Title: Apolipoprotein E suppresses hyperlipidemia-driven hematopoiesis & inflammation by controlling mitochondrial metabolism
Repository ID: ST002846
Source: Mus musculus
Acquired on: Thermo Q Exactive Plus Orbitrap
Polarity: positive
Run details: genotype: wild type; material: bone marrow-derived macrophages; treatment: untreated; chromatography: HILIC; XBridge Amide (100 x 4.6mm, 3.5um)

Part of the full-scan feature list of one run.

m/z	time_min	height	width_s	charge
234.9171	5.36	5.6e4	51	-
221.0550	5.36	4.6e4	27	-
129.0658	5.36	4.6e4	31	-
285.1675	5.39	4.6e4	41	-
876.5556	5.42	6.4e4	7	-
524.3711	5.45	4.6e5	12	1
281.0896	5.45	3.4e5	75	-
168.0655	5.45	1.9e5	24	-
265.1159	5.45	1.9e5	55	-
142.8693	5.45	1.1e5	36	-
466.3290	5.45	1.0e5	10	-
279.1201	5.45	5.8e4	46	-
522.3554	5.48	2.1e5	10	1
219.0393	5.48	2.1e5	32	-
544.3395	5.48	2.0e5	12	1
253.1409	5.48	1.1e5	31	-
138.0914	5.48	1.0e5	34	-
235.0132	5.48	8.7e4	32	-
302.3053	5.48	5.5e4	24	-
246.2063	5.50	2.3e5	34	-
288.0872	5.50	6.9e4	107	-
150.1277	5.50	6.4e4	49	-
475.3249	5.50	4.7e4	22	-
136.9402	5.53	1.0e6	63	-
496.3397	5.53	9.1e5	10	1
438.2975	5.53	1.7e5	12	1
138.9383	5.53	1.6e5	61	-
203.0654	5.53	1.5e5	34	-
205.0237	5.53	1.0e5	27	-
508.3761	5.53	7.0e4	8	-
386.1238	5.53	5.9e4	49	-
534.2952	5.53	5.5e4	8	-
259.1289	5.53	5.2e4	17	-
268.1309	5.53	5.0e4	32	-
281.0788	5.53	5.0e4	56	-
261.0500	5.53	4.9e4	34	-
285.2059	5.53	4.6e4	24	-
199.0012	5.56	9.0e5	77	1
239.1753	5.56	6.0e5	49	-
146.0188	5.56	5.3e5	65	-
252.1595	5.56	3.4e5	60	1
83.0619	5.56	3.1e5	7	-
218.9432	5.56	2.6e5	60	-
199.9990	5.56	2.4e5	116	-
309.1264	5.56	2.2e5	29	-
106.0457	5.56	1.8e5	80	-
206.0274	5.56	1.5e5	49	-
235.0707	5.56	1.3e5	44	-
156.8452	5.56	1.1e5	31	-
140.8713	5.56	1.0e5	36	-
245.0996	5.56	9.8e4	29	-
530.3243	5.56	9.6e4	10	-
223.0939	5.56	9.2e4	27	-
518.3214	5.56	7.9e4	10	-
216.1594	5.56	7.8e4	48	-
239.9775	5.56	7.6e4	27	-
494.3243	5.56	6.6e4	8	-
269.1148	5.56	6.3e4	36	-
207.0780	5.56	5.6e4	49	-
245.0550	5.56	5.1e4	44	-
238.1412	5.56	5.1e4	31	-
208.1441	5.56	4.8e4	29	-
178.1226	5.56	4.7e4	32	-
120.9663	5.59	1.3e6	65	1
502.2927	5.59	8.6e5	10	1
202.9693	5.59	3.5e5	60	-
482.3240	5.59	2.3e5	8	1
482.3603	5.59	1.6e5	10	-
528.3087	5.59	1.3e5	8	-
526.2930	5.59	1.1e5	12	-
158.8432	5.59	1.1e5	36	-
207.0030	5.59	8.6e4	25	-
251.0775	5.59	8.2e4	29	-
189.0494	5.59	7.4e4	22	-
331.1724	5.59	6.5e4	31	-
221.0186	5.59	5.9e4	48	-
524.2744	5.59	5.7e4	7	-
284.9720	5.59	5.6e4	48	-
271.1522	5.59	4.9e4	32	-
153.0633	5.59	4.8e4	39	-
220.9975	5.59	4.8e4	24	-
480.3082	5.62	9.6e4	10	-
213.1484	5.62	9.2e4	48	-
285.1310	5.62	5.2e4	46	-
191.0290	5.62	4.9e4	22	-
289.0332	5.62	4.6e4	22	-
219.0967	5.65	1.1e5	37	-
84.0574	5.65	9.6e4	39	-
345.1881	5.65	7.6e4	32	-
247.0039	5.65	7.4e4	37	-
124.0239	5.65	7.2e4	51	-
82.9449	5.65	5.6e4	44	-
231.0603	5.65	4.8e4	31	-
104.9924	5.67	1.3e6	63	1
278.9557	5.67	9.3e4	43	-
166.0544	5.67	6.3e4	80	-
211.1189	5.67	6.0e4	15	-
262.9815	5.67	5.6e4	34	-
231.0393	5.67	5.1e4	20	-
454.2926	5.67	5.1e4	8	-
202.9941	5.67	4.7e4	65	-
140.0017	5.70	2.1e5	49	-
287.1465	5.70	1.9e5	24	-
260.2220	5.70	1.1e5	32	-
262.9779	5.70	8.9e4	37	-
122.9643	5.70	8.9e4	61	-
181.1083	5.70	8.2e4	22	-
247.0342	5.70	6.7e4	31	-
184.0455	5.70	5.5e4	44	-
196.9523	5.70	5.2e4	49	-
180.9783	5.70	5.0e4	25	-
251.0444	5.70	5.0e4	41	-
186.9953	5.73	2.9e5	61	-
202.1930	5.73	6.3e4	10	-
185.0213	5.73	5.5e4	36	-
167.0788	5.73	4.7e4	7	-
685.6527	5.79	2.9e5	10	-
661.1942	5.79	2.9e5	10	-
680.8726	5.79	2.7e5	10	-
661.0827	5.79	2.6e5	9	3
656.1915	5.79	2.5e5	10	-
646.4075	5.79	2.1e5	14	3
646.5188	5.79	1.9e5	10	-
641.6285	5.79	1.8e5	10	-
641.5162	5.79	1.7e5	9	3
646.6301	5.79	1.6e5	10	-
651.5221	5.79	1.5e5	12	-
695.2125	5.79	1.4e5	15	3
671.1994	5.79	1.4e5	9	-
665.8636	5.79	1.4e5	9	3
636.8460	5.79	1.4e5	9	-
636.6234	5.79	1.3e5	7	-
763.4760	5.79	1.2e5	12	-
730.5825	5.79	1.2e5	7	-
656.0801	5.79	1.1e5	10	-
697.4368	5.79	1.1e5	9	-
741.7144	5.79	1.0e5	14	-
724.9520	5.79	9.9e4	9	2
691.9349	5.79	9.9e4	7	-
725.0787	5.79	9.8e4	7	-
730.4568	5.79	9.7e4	7	-
631.8438	5.79	9.7e4	9	-
703.1893	5.79	9.7e4	7	-
752.4696	5.79	8.9e4	15	-
692.0578	5.79	8.9e4	9	-
719.4497	5.79	8.6e4	14	3
747.0918	5.79	8.3e4	12	-
627.5966	5.79	8.2e4	9	-
626.8395	5.79	7.4e4	9	-
646.2964	5.79	6.9e4	12	-
632.0668	5.79	6.0e4	10	-
686.6814	5.79	4.9e4	9	-
670.8672	5.82	2.7e5	7	-
695.4379	5.82	2.6e5	9	-
690.6554	5.82	2.6e5	10	-
700.2152	5.82	2.5e5	7	3
670.9780	5.82	2.4e5	9	3
685.5426	5.82	2.4e5	10	3
675.8691	5.82	2.3e5	12	-
656.3017	5.82	2.3e5	9	-
656.4137	5.82	2.3e5	15	-
690.4332	5.82	2.2e5	10	3
645.3079	5.82	2.2e5	7	-
700.3287	5.82	2.1e5	9	-
695.3244	5.82	2.1e5	9	3
665.9752	5.82	2.1e5	10	3
651.4114	5.82	2.0e5	9	-
685.7642	5.82	2.0e5	9	-
640.9047	5.82	1.9e5	9	2
675.7578	5.82	1.8e5	10	3
654.1128	5.82	1.8e5	10	-
651.3005	5.82	1.8e5	9	3
680.6511	5.82	1.7e5	15	3
636.4025	5.82	1.7e5	10	3
641.7390	5.82	1.7e5	7	-
710.1103	5.82	1.7e5	9	-
710.0006	5.82	1.6e5	9	3
667.3211	5.82	1.5e5	9	-
675.6453	5.82	1.5e5	7	3
705.1085	5.82	1.5e5	9	3
658.8154	5.82	1.5e5	15	-
715.1132	5.82	1.4e5	7	-
660.9723	5.82	1.3e5	9	3
690.8777	5.82	1.2e5	9	-
666.4204	5.82	1.2e5	14	-
656.5265	5.82	1.2e5	7	-
690.3228	5.82	1.2e5	9	-
631.6201	5.82	1.2e5	10	-
700.6626	5.82	1.2e5	9	-
636.7023	5.82	1.2e5	10	-
715.0045	5.82	1.2e5	10	-
675.9250	5.82	1.1e5	7	-
704.9959	5.82	1.1e5	12	3
640.7042	5.82	9.5e4	12	-
645.1074	5.82	9.4e4	12	-
700.1039	5.82	9.1e4	10	-
714.8915	5.82	8.7e4	10	3
632.3011	5.82	7.4e4	12	-
627.7972	5.82	7.0e4	7	-
714.1962	5.82	6.9e4	9	-
668.4153	5.82	6.5e4	10	-
703.3158	5.82	6.2e4	14	-
658.5161	5.84	3.2e5	7	-
649.7105	5.84	3.1e5	7	-
671.7233	5.84	2.7e5	9	-
690.5439	5.84	2.7e5	10	-
700.4388	5.84	2.6e5	10	-
666.0867	5.84	2.5e5	10	-
671.8227	5.84	2.5e5	7	-
641.0049	5.84	2.4e5	9	-
680.5298	5.84	2.4e5	9	-
663.0186	5.84	2.3e5	9	-
654.2134	5.84	2.3e5	14	-
645.4079	5.84	2.2e5	12	-
640.8051	5.84	2.2e5	9	-
662.9186	5.84	2.2e5	10	-
662.8176	5.84	2.1e5	9	-
667.4202	5.84	2.1e5	12	-
680.4263	5.84	2.0e5	9	3
654.0125	5.84	2.0e5	14	-
671.9239	5.84	1.9e5	9	-
689.4330	5.84	1.9e5	9	-
667.2209	5.84	1.8e5	12	-
684.9297	5.84	1.8e5	9	2
658.7156	5.84	1.8e5	9	-
676.2265	5.84	1.8e5	5	-
705.2203	5.84	1.8e5	10	-
663.1192	5.84	1.8e5	7	-
676.0258	5.84	1.8e5	7	-
680.6236	5.84	1.8e5	7	-
685.0304	5.84	1.8e5	7	-
645.2078	5.84	1.7e5	10	-
658.6151	5.84	1.7e5	12	-
650.0115	5.84	1.7e5	7	-
667.6222	5.84	1.7e5	9	-
658.4152	5.84	1.6e5	10	2
719.8942	5.84	1.6e5	12	-
667.5208	5.84	1.6e5	9	-
649.9104	5.84	1.6e5	9	-
654.3127	5.84	1.5e5	14	-
693.8347	5.84	1.5e5	9	-
670.7559	5.84	1.4e5	9	3
684.8307	5.84	1.3e5	12	-
641.1057	5.84	1.3e5	9	-
636.5037	5.84	1.3e5	12	-
685.1293	5.84	1.3e5	9	-
636.6011	5.84	1.3e5	7	-
695.7716	5.84	1.3e5	7	-
720.0047	5.84	1.2e5	7	-
689.2322	5.84	1.2e5	9	-
632.1996	5.84	1.2e5	12	-
662.7176	5.84	1.2e5	7	-
653.9123	5.84	1.1e5	10	2
685.9858	5.84	1.1e5	10	-
631.9982	5.84	1.1e5	7	-
724.7844	5.84	1.1e5	9	-
702.4374	5.84	1.1e5	9	2
658.3148	5.84	1.1e5	10	-
689.5337	5.84	1.1e5	7	-
680.9288	5.84	1.1e5	10	2
702.5410	5.84	9.9e4	12	-
632.0985	5.84	9.4e4	12	-
807.5046	5.84	9.3e4	14	-
709.8886	5.84	9.1e4	9	3
729.7886	5.84	8.6e4	10	-
708.4446	5.84	8.1e4	9	-
734.4599	5.84	7.9e4	15	-
627.6962	5.84	7.9e4	10	-
791.1136	5.84	7.8e4	19	-
698.3363	5.84	6.8e4	12	-
698.2386	5.84	6.4e4	9	-
707.0438	5.84	5.8e4	9	-
636.9017	5.84	5.1e4	10	-
167.0928	5.87	1.0e6	19	1
649.8103	5.87	1.8e5	10	-
671.6223	5.87	1.6e5	9	-
689.3324	5.87	1.3e5	7	-
676.1242	5.87	1.1e5	12	-
680.7268	5.87	1.1e5	10	-
667.1206	5.87	1.0e5	9	-
693.6345	5.87	9.8e4	9	-
693.7341	5.87	9.7e4	7	-
671.5249	5.87	8.7e4	9	-
744.4641	5.87	8.5e4	7	-
698.1375	5.87	8.4e4	9	-
700.7731	5.87	7.5e4	9	-
736.2124	5.87	6.3e4	15	-
739.6826	5.87	5.3e4	15	-
160.1332	5.90	1.2e5	14	-
61.0399	5.90	1.0e5	14	-
200.0343	5.90	7.9e4	15	-
184.0567	5.90	7.9e4	22	-
265.1645	5.90	6.9e4	43	-
252.1091	5.93	6.4e4	17	-
735.4595	5.96	5.8e4	7	-
757.8031	6.13	7.2e4	10	-
782.6676	6.13	6.9e4	15	-
526.3138	6.19	3.8e5	9	-
754.3369	6.19	7.9e4	12	-
760.8186	6.19	6.7e4	12	-
804.5065	6.19	6.1e4	17	-
766.8890	6.22	1.2e5	12	-
764.5108	6.22	1.0e5	8	-
747.7235	6.27	9.9e4	12	-
762.4659	6.30	9.4e4	15	-
262.9774	6.39	8.2e4	22	-
136.0616	6.42	4.3e5	20	-
161.9926	6.42	6.7e4	22	-
202.9690	6.44	2.7e5	29	-
223.0580	6.44	1.0e5	54	-
826.6482	6.44	6.7e4	14	-
146.1650	6.47	1.1e6	20	1
104.9922	6.47	9.3e5	41	-
146.1174	6.47	3.6e5	12	-
186.9951	6.47	2.3e5	27	-
218.9430	6.47	1.9e5	34	-
800.3145	6.47	9.5e4	9	-
122.9642	6.47	7.5e4	15	-
237.9786	6.50	2.2e5	32	-
247.0037	6.50	8.1e4	31	-
180.9780	6.50	7.3e4	25	-
158.1650	6.50	6.4e4	12	-
258.1697	6.53	7.9e4	26	-
312.1549	6.53	7.0e4	9	-
172.1190	6.56	8.9e5	12	-
152.0218	6.56	8.7e5	14	-
260.1854	6.56	1.8e5	24	-
175.0013	6.56	1.8e5	15	-
177.0744	6.56	1.1e5	14	-
278.9554	6.56	9.7e4	36	-
191.0077	6.56	8.3e4	12	-
262.9812	6.56	6.3e4	14	-
263.0312	6.56	5.9e4	19	-
136.0480	6.59	1.1e6	14	-
159.0275	6.59	9.5e4	10	-
224.1489	6.59	6.6e4	10	-
137.0456	6.61	5.4e5	17	-
150.1122	6.61	3.5e5	15	-
151.0711	6.61	2.0e5	15	-
206.0272	6.61	1.7e5	39	-
268.1038	6.61	1.5e5	22	-
222.0547	6.64	1.2e6	49	-
206.0772	6.64	7.7e5	54	1
222.0048	6.64	5.1e5	41	-
100.1119	6.64	1.7e5	15	-
115.0631	6.64	1.2e5	12	-
240.0653	6.64	1.1e5	44	-
240.0274	6.64	9.9e4	44	-
272.1854	6.64	7.3e4	15	-
185.0210	6.64	7.0e4	22	-
767.8638	6.64	5.8e4	19	-
241.0492	6.67	6.1e5	36	-
140.0015	6.67	2.5e5	37	-
166.0511	6.67	2.3e5	46	-
126.0660	6.67	8.6e4	12	-
196.9521	6.67	7.7e4	8	-
83.0625	6.67	6.8e4	52	-
203.1832	6.67	6.4e4	43	-
246.2061	6.67	6.4e4	29	-
116.1068	6.70	9.6e4	17	-
200.0227	6.73	3.9e5	36	-
200.9964	6.73	3.4e5	42	-
225.0717	6.73	3.1e5	37	-
190.1435	6.73	7.0e4	22	-
167.0482	6.75	2.8e5	46	-
214.0879	6.75	1.6e5	15	-
100.0755	6.75	1.1e5	36	-
245.0992	6.75	1.0e5	13	-
438.2049	6.75	6.9e4	8	-
242.0526	6.75	6.7e4	25	-
199.0387	6.78	2.4e5	41	-
184.0452	6.78	1.4e5	37	-
129.1021	6.78	1.1e5	58	-
102.1276	6.78	7.2e4	10	-
110.0712	6.78	6.7e4	41	-
101.0708	6.81	5.0e5	46	-
183.0612	6.81	3.7e5	46	-
224.0877	6.81	1.6e5	46	-
397.1260	6.81	1.3e5	36	-
114.8925	6.81	9.2e4	29	-
273.0732	6.81	8.8e4	19	-
134.0711	6.81	6.0e4	41	-
393.2856	6.81	5.4e4	20	-
127.0725	6.84	1.3e6	10	-
247.1663	6.84	6.5e5	34	-
139.0500	6.84	4.4e5	13	-
96.9217	6.84	3.7e5	39	-
194.1173	6.84	2.9e5	43	-
229.1043	6.84	2.4e5	22	-
175.1074	6.84	2.1e5	7	-
257.0992	6.84	2.0e5	24	-
252.1439	6.84	2.0e5	13	-
80.9478	6.84	1.9e5	41	-
121.0395	6.84	1.3e5	12	-
224.1489	6.84	1.2e5	15	-
98.9186	6.84	1.1e5	39	-
217.1071	6.84	1.0e5	10	-
235.1174	6.84	9.8e4	12	-
124.0238	6.84	8.5e4	48	-
266.1051	6.84	8.0e4	20	-
